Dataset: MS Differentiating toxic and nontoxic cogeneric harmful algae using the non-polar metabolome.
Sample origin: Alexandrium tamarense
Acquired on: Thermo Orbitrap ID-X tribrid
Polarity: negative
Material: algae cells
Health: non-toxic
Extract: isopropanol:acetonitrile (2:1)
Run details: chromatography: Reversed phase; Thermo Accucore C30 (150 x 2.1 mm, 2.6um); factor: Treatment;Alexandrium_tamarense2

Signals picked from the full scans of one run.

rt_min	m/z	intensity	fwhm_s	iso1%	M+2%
6.49	743.677	3.2e5	4	53	-
6.49	755.539	3.1e5	3	54	-
6.49	1234.044	2.7e5	3	77	-
6.49	919.688	2.1e5	9	-	-
6.49	1062.065	2.1e5	3	58	-
6.49	629.491	1.6e5	4	-	-
6.49	174.956	1.6e5	12	-	-
6.49	895.704	1.5e5	7	58	-
6.50	1262.037	5.2e5	4	65	29
6.50	825.641	4.1e5	3	60	21
6.50	869.688	3.8e5	8	52	-
6.50	949.678	2.2e5	4	56	-
6.50	723.578	1.9e5	4	-	-
6.50	921.704	1.9e5	6	77	-
6.50	851.677	1.7e5	6	-	-
6.50	609.557	1.7e5	5	-	-
6.50	1077.756	1.7e5	7	96	-
6.50	1381.863	1.6e5	3	61	-
6.50	481.463	1.5e5	16	-	-
6.50	1261.040	1.5e5	3	-	-
6.50	621.518	1.3e5	3	-	-
6.50	973.679	1.3e5	10	78	-
6.50	1027.741	1.3e5	3	-	-
6.51	951.709	5.2e5	5	73	31
6.51	809.575	5.2e5	4	58	14
6.51	799.646	3.9e5	5	62	-
6.51	791.583	2.4e5	3	54	-
6.51	715.573	1.9e5	5	-	-
6.51	943.688	1.9e5	7	-	-
6.51	1085.644	1.6e5	3	66	-
6.51	808.578	1.5e5	5	-	-
6.51	706.680	1.5e5	12	-	-
6.51	467.448	1.4e5	14	-	-
6.51	1039.602	1.3e5	3	-	-
6.52	709.543	7.7e5	4	41	-
6.52	675.666	5.2e5	5	52	-
6.52	801.662	4.7e5	4	54	16
6.52	877.608	4.3e5	4	46	-
6.52	969.704	2.8e5	6	63	23
6.52	947.720	2.4e5	4	43	-
6.52	826.665	2.3e5	7	-	-
6.52	993.704	2.1e5	5	-	-
6.52	1084.729	2.0e5	4	82	-
6.52	995.720	1.6e5	13	77	-
6.52	721.599	1.5e5	4	-	-
6.52	946.707	1.5e5	11	-	-
6.52	665.536	1.4e5	3	-	-
6.52	596.562	1.2e5	3	-	-
6.53	885.683	5.9e5	4	55	22
6.53	907.602	3.0e5	4	62	-
6.53	708.547	2.0e5	3	-	-
6.53	671.619	1.4e5	4	-	-
6.53	963.715	1.4e5	6	58	-
6.53	521.138	1.3e5	7	-	-
6.53	893.673	1.3e5	5	-	-
6.53	894.676	1.2e5	5	-	-
6.54	961.638	7.4e5	3	64	22
6.54	911.698	2.8e5	4	67	-
6.54	835.591	2.3e5	3	49	-
6.54	960.641	1.9e5	3	-	-
6.54	769.580	1.7e5	4	64	-
6.54	1349.819	1.7e5	4	110	52
6.54	969.726	1.3e5	3	49	49
6.55	733.543	5.0e5	3	51	-
6.55	1396.349	3.8e5	3	80	78
6.55	345.104	3.3e5	9	-	-
6.55	719.532	3.1e5	3	-	-
6.55	1395.349	2.7e5	3	-	-
6.55	1099.713	2.1e5	3	70	-
6.55	732.547	1.5e5	3	-	-
6.56	1469.928	3.7e5	3	65	45
6.56	876.380	3.1e5	3	43	-
6.56	763.719	1.9e5	7	-	-
6.56	1021.502	1.9e5	2	-	-
6.56	751.610	1.6e5	3	-	-
6.56	405.071	1.6e5	10	-	-
6.56	1423.871	1.5e5	3	89	-
6.56	1287.300	1.3e5	2	-	-
6.56	563.540	1.2e5	12	-	-
6.57	1358.747	4.6e5	5	72	33
6.57	605.551	2.9e5	4	59	-
6.57	667.878	2.1e5	4	69	-
6.57	847.631	1.4e5	6	58	-
6.57	757.693	1.4e5	3	74	-
6.57	299.099	6.7e5	12	9	-
6.57	1013.731	1.8e5	4	51	-
6.57	961.715	1.7e5	3	75	-
6.57	601.029	1.2e5	25	-	-
6.58	710.594	3.4e5	3	-	-
6.58	268.986	1.3e5	13	-	-
6.60	1123.747	2.7e5	5	86	-
6.60	997.699	2.6e5	3	55	-
6.61	1071.715	2.6e5	4	58	-
6.62	930.705	7.2e5	3	56	21
6.62	737.594	2.8e5	4	54	-
6.62	1061.451	2.4e5	4	83	107
6.62	763.610	2.3e5	4	61	-
6.62	159.975	2.0e5	3	-	-
6.62	1000.698	1.7e5	3	-	-
6.62	1025.587	1.4e5	4	86	-
6.62	845.688	1.3e5	6	70	-
6.62	771.651	1.3e5	3	51	-
6.63	1360.894	3.5e5	3	38	-
6.63	851.677	3.2e5	6	54	-
6.63	170.833	3.1e5	4	-	-
6.63	172.830	1.9e5	6	-	-
6.63	859.667	1.6e5	4	76	-
6.63	669.548	1.3e5	4	-	-
6.64	1011.571	6.3e5	2	88	-
6.64	1372.763	3.8e5	4	79	33
6.64	1169.919	3.3e5	3	94	39
6.64	983.540	3.2e5	2	74	-
6.64	897.539	3.1e5	3	66	-
6.64	674.886	2.7e5	3	87	-
6.64	953.529	2.2e5	3	-	-
6.64	953.713	1.9e5	4	61	-
6.64	231.932	1.8e5	6	-	-
6.64	168.836	1.7e5	7	-	-
6.64	927.697	1.6e5	3	79	-
6.64	844.595	1.6e5	3	-	-
6.64	1437.886	1.3e5	9	98	-
6.64	713.557	1.3e5	3	-	-
6.64	987.490	1.2e5	2	-	-
6.64	1029.071	1.2e5	2	-	-
6.65	695.547	2.5e5	4	47	-
6.65	1149.763	2.0e5	3	79	-
6.65	778.665	1.8e5	2	-	-
6.65	898.691	1.7e5	4	48	-
6.65	1005.597	1.7e5	4	93	-
6.65	1033.724	1.5e5	2	68	-
6.66	704.583	7.9e5	3	44	-
6.66	1073.731	4.5e5	4	68	-
6.66	1125.762	4.0e5	3	80	32
6.66	777.661	1.7e5	3	-	-
6.66	1168.810	1.6e5	3	66	-
6.67	195.811	1.4e5	3	-	-
6.68	1078.713	3.9e5	4	87	21
6.68	989.731	2.8e5	4	80	-
6.68	924.707	1.8e5	3	64	-
6.69	1039.702	2.1e5	3	70	-
6.69	197.808	1.6e5	4	-	-
6.69	877.693	1.3e5	9	69	-
6.69	733.708	1.2e5	4	-	-
6.69	1039.747	6.7e5	3	67	25
6.69	799.646	5.3e5	5	49	15
6.69	1469.367	2.2e5	3	131	-
6.69	1357.876	1.6e5	3	60	-
6.69	1052.742	1.5e5	2	73	-
6.70	1483.944	7.6e5	3	81	41
6.71	1359.879	4.8e5	4	76	37
6.71	971.720	3.6e5	4	71	-
6.71	1987.436	1.3e5	3	152	-
6.71	1182.826	1.2e5	4	75	-
6.72	724.610	2.9e5	3	51	-
6.73	1021.736	6.4e5	3	61	24
6.73	1270.824	4.7e5	4	82	34
6.73	946.692	4.2e5	4	45	26
6.73	1045.805	3.0e5	4	72	21
6.73	627.560	1.9e5	3	46	-
6.74	1047.752	1.5e5	4	80	-
6.75	856.689	4.1e5	4	59	16
6.76	1001.697	5.2e5	3	63	-
6.76	720.371	2.8e5	3	40	-
6.76	903.636	1.9e5	4	75	-
6.76	1104.748	1.6e5	3	-	-
6.76	719.692	1.2e5	8	-	-
6.77	861.683	5.4e5	3	60	18
6.77	1005.681	2.3e5	3	56	-
6.77	527.448	1.4e5	3	-	-
6.78	887.699	7.7e5	3	66	20
6.78	1101.763	1.4e5	3	78	-
6.79	1055.697	2.5e5	4	70	-
6.79	939.715	2.4e5	4	76	-
6.79	1543.386	1.8e5	3	130	-
6.79	785.575	1.7e5	4	56	-
6.80	1309.863	3.8e5	4	78	34
6.80	905.640	2.8e5	4	59	-
6.80	1281.832	2.3e5	4	60	-
6.80	1033.724	2.0e5	4	62	29
6.81	959.740	1.3e5	2	-	-
6.81	965.730	2.1e5	6	72	-
6.81	944.741	1.3e5	3	79	-
6.82	829.693	7.7e5	3	53	14
6.82	1193.750	5.0e5	3	97	34
6.82	1023.773	1.3e5	4	100	-
6.83	1005.756	5.7e5	4	78	26
6.83	921.704	3.6e5	4	63	-
6.83	977.709	3.1e5	5	58	-
6.83	947.720	3.1e5	3	45	-
6.83	955.740	2.8e5	4	64	21
6.83	158.975	2.3e5	6	-	-
6.83	643.532	2.3e5	3	33	-
6.83	815.576	1.8e5	3	-	-
6.83	738.626	1.7e5	3	30	-
6.83	495.479	1.6e5	8	-	-
6.83	1093.719	1.5e5	3	67	-
6.83	1001.710	1.4e5	6	65	-
6.84	1051.746	8.0e5	3	88	21
6.84	827.677	6.3e5	3	49	-
6.84	717.713	3.0e5	10	53	-
